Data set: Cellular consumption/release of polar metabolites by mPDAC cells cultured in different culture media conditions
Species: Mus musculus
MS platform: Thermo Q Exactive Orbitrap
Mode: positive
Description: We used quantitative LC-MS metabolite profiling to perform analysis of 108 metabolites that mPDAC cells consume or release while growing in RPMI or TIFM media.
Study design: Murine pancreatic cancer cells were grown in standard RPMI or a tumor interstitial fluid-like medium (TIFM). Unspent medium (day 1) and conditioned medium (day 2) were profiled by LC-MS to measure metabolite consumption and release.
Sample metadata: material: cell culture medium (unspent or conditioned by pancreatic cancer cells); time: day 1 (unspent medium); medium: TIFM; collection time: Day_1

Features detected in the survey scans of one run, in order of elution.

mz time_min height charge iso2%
308.149 3.82 3.7e4 - -
151.053 3.84 8.4e4 - -
104.067 3.84 4.3e4 - -
262.145 3.86 1.1e5 - -
147.077 3.86 6.8e4 - -
342.172 3.86 5.8e4 - -
264.160 3.86 5.0e4 - -
252.110 3.88 1.4e5 - -
134.082 3.92 1.9e5 - -
282.192 3.92 1.3e5 - -
207.107 3.92 1.3e5 - -
190.072 3.92 5.9e4 - -
284.198 3.92 4.6e4 - -
140.048 3.92 3.9e4 - -
176.038 3.94 1.2e5 - -
187.112 3.94 8.8e4 - -
133.107 3.94 8.5e4 - -
159.086 3.94 8.0e4 - -
224.134 3.94 5.1e4 - -
129.139 3.94 3.8e4 - -
244.168 3.98 9.0e4 - -
180.124 4.00 1.2e5 - -
380.088 4.00 6.1e4 - -
128.073 4.00 5.9e4 - -
186.113 4.00 4.1e4 - -
224.092 4.04 4.1e4 - -
247.075 4.06 1.0e5 - -
245.069 4.06 9.9e4 - -
194.104 4.06 9.3e4 - -
97.076 4.06 3.9e4 - -
274.056 4.06 3.8e4 - -
160.097 4.08 2.8e5 1 -
147.086 4.08 5.7e4 - -
233.093 4.08 5.1e4 - -
104.074 4.08 4.9e4 - -
152.071 4.10 2.9e5 1 -
134.060 4.10 6.4e4 - -
269.139 4.10 4.0e4 - -
180.116 4.10 4.0e4 - -
290.117 4.12 2.3e5 - -
325.228 4.14 4.8e4 - -
121.040 4.16 4.4e5 - -
192.135 4.16 7.6e4 - -
240.192 4.18 8.2e4 - -
128.082 4.18 7.2e4 - -
195.077 4.18 5.1e4 - -
258.147 4.18 4.7e4 - -
119.072 4.20 1.2e5 - -
163.090 4.20 7.1e4 - -
205.091 4.22 6.6e4 - -
159.503 4.24 4.2e4 - -
240.137 4.24 3.8e4 - -
165.105 4.26 1.6e5 - -
168.066 4.26 4.8e4 - -
187.108 4.26 4.6e4 - -
176.093 4.28 7.5e4 - -
191.104 4.28 4.0e4 - -
360.325 4.30 5.7e4 - -
226.149 4.30 4.1e4 - -
302.148 4.32 1.2e5 - -
216.160 4.32 9.9e4 - -
168.150 4.32 7.3e4 - -
405.201 4.32 7.0e4 - -
164.092 4.32 6.4e4 - -
195.116 4.32 5.9e4 - -
124.040 4.32 5.8e4 - -
381.299 4.32 5.5e4 - -
217.098 4.32 5.1e4 - -
261.122 4.34 6.9e5 - -
113.035 4.34 1.7e5 - -
245.125 4.34 1.1e5 - -
156.999 4.34 8.7e4 - -
356.373 4.34 7.2e4 - -
221.142 4.34 5.8e4 - -
198.026 4.34 4.8e4 - -
218.139 4.34 4.6e4 - -
335.159 4.34 4.5e4 - -
120.066 4.34 4.0e4 - -
355.341 4.34 4.0e4 - -
250.179 4.34 3.9e4 - -
276.145 4.34 3.8e4 - -
74.097 4.36 8.6e5 - -
226.129 4.36 3.7e5 - -
209.103 4.36 3.4e5 - -
77.070 4.36 8.6e4 - -
212.085 4.36 7.7e4 - -
275.105 4.36 7.0e4 - -
247.125 4.36 6.6e4 - -
147.081 4.36 6.5e4 - -
216.067 4.36 6.1e4 - -
195.088 4.36 6.1e4 - -
315.159 4.36 5.9e4 - -
319.052 4.36 5.6e4 - -
250.052 4.36 5.2e4 - -
215.095 4.36 4.3e4 - -
105.043 4.38 6.8e5 - -
136.043 4.38 9.8e4 - -
212.106 4.38 5.6e4 - -
104.075 4.40 6.1e4 - -
200.092 4.40 5.7e4 - -
